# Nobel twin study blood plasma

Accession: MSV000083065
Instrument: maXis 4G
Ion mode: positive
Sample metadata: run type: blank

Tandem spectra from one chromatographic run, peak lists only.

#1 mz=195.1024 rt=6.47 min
Peak m/z	I(rel)
100.0235	44
123.0462	48
125.9634	60
126.0092	47
135.0448	77
135.1141	40
149.0221	37
150.1020	26
151.9400	32
153.1237	38
161.0950	40
162.0569	47
170.9067	45
172.9812	100
175.9967	48
189.9942	34

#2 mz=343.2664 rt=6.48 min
Peak m/z	I(rel)
77.0051	20
81.0696	11
95.0876	20
107.0872	10
125.0889	8
129.0486	8
135.0463	15
147.0833	9
163.0795	8
165.1693	8
173.1009	10
174.9675	9
183.1250	8
187.1127	9
188.9618	8
193.1915	8
223.8238	15
243.1633	8
247.2483	8
270.1961	8
270.9881	9
273.2148	8
301.2260	9
302.9703	8
311.2274	10
319.9986	8
324.2368	9
325.2576	100
326.1787	11
326.2587	33
326.9782	12
327.1918	8
327.2420	19
338.2124	12
341.2598	13
343.2654	80

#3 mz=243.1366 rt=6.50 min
Peak m/z	I(rel)
90.9458	3
93.9999	5
99.0447	4
101.9385	3
109.0479	3
118.9424	3
125.0989	4
126.1030	4
133.0172	3
136.0889	4
143.9953	4
157.0194	3
159.0480	4
160.9290	3
161.0136	4
169.0812	3
177.9801	3
178.9967	3
179.0237	4
179.1866	3
185.0098	4
185.9857	6
187.0472	3
201.2033	3
209.1533	3
218.0723	4
221.9089	3
222.0545	3
223.0686	4
223.1630	3
225.1453	3
227.1983	4
228.2060	7
233.7525	6
240.0396	3
243.1372	100

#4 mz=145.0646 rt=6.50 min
Peak m/z	I(rel)
84.0435	10
84.9590	16
103.9551	8
114.0064	24
116.0003	12
121.9666	57
122.0358	19
126.0274	17
145.0657	100

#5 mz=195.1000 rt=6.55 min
Peak m/z	I(rel)
95.0517	14
95.0867	10
112.9916	13
121.0681	10
128.0052	17
133.0835	12
135.0436	46
136.0510	12
137.0945	10
152.9241	10
152.9764	13
153.0907	7
155.0043	14
155.1268	27
162.0716	18
168.1012	11
169.0975	13
170.9727	22
171.9588	21
172.9907	12
173.0188	12
173.1366	33
178.1197	13
178.1570	8
181.9923	19
184.0853	13
190.0419	14
195.0979	100

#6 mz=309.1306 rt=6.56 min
Peak m/z	I(rel)
79.0237	9
113.0980	18
122.0175	13
125.0195	10
127.1093	18
153.0885	11
158.9650	11
171.0144	32
174.0259	12
186.9369	13
188.9909	16
191.0390	14
197.0251	12
202.8616	11
203.0020	14
209.1171	14
221.1479	8
222.1598	14
223.1181	13
224.9416	13
233.1484	14
236.2098	14
238.9625	12
239.1664	11
249.1053	15
250.1323	17
263.1044	13
265.0682	9
268.0883	12
276.8763	12
283.0943	12
285.0583	12
293.2143	8
307.2133	13
307.3095	18
309.1336	100

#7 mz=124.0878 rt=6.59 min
Peak m/z	I(rel)
79.0558	13
88.9548	8
124.0869	100

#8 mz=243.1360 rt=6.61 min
Peak m/z	I(rel)
81.0713	7
83.0883	5
84.0838	4
84.9585	4
97.9686	6
116.0032	7
123.1188	6
132.9644	5
132.9886	4
135.0923	5
140.9572	5
141.9590	5
144.0519	3
150.9742	4
152.9712	5
153.1279	5
157.0565	3
165.1636	6
167.1246	4
182.9531	4
191.1732	5
198.2037	5
201.0051	5
203.0089	4
206.9302	5
207.0443	4
207.1347	4
209.1538	3
212.0620	3
213.0390	7
219.9140	4
225.2285	4
226.2226	2
227.1655	5
239.0437	5
243.1360	100

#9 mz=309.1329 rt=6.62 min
Peak m/z	I(rel)
95.0893	19
98.9824	10
121.0087	16
123.0451	14
137.0591	16
148.0606	9
149.0302	10
151.0733	17
154.0075	19
157.0188	8
159.0302	10
171.0174	18
184.8911	15
197.0236	12
212.9970	10
215.9784	12
217.0209	17
224.1137	10
225.0440	9
230.8692	17
232.1797	18
232.9482	10
236.8455	12
239.1191	17
251.0888	13
251.1534	12
265.0486	12
265.1700	11
266.9160	9
273.1200	12
275.2057	30
291.1508	9
291.1949	13
293.2371	13
302.9941	13
309.1327	100

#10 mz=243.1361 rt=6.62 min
Peak m/z	I(rel)
82.9324	2
84.9597	4
85.0325	5
108.0322	5
115.9644	6
119.0878	4
123.0797	4
129.9784	4
141.0674	2
142.9575	2
157.0587	3
173.0082	3
182.1210	3
185.9878	3
190.8825	3
194.0257	3
194.9991	4
197.0503	4
201.0045	4
201.9798	2
208.0694	4
209.1518	3
211.1085	5
218.9514	3
219.0180	3
221.0318	2
221.0660	3
222.9897	4
227.2074	4
228.1170	4
229.1306	4
233.0687	3
235.0134	2
237.0061	2
238.0460	5
243.1378	100

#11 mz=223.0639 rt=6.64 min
Peak m/z	I(rel)
80.9490	36
84.9574	26
97.1008	34
97.9904	26
131.0026	11
141.9456	39
146.0114	43
149.0293	41
155.0164	28
158.9982	45
159.9691	21
161.0117	33
163.9400	50
164.9824	30
169.8952	34
170.1142	35
171.1115	22
172.1363	47
178.9883	45
180.9913	39
187.0965	23
191.0020	61
191.0868	35
192.0162	28
192.9780	28
200.9865	33
207.0396	55
207.2082	43
208.0326	30
210.0121	33
213.9849	32
216.9645	26
218.9643	20
223.0648	100

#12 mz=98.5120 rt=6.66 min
Peak m/z	I(rel)
85.0213	36
87.0038	100
88.0058	40
88.0247	50
96.0100	31
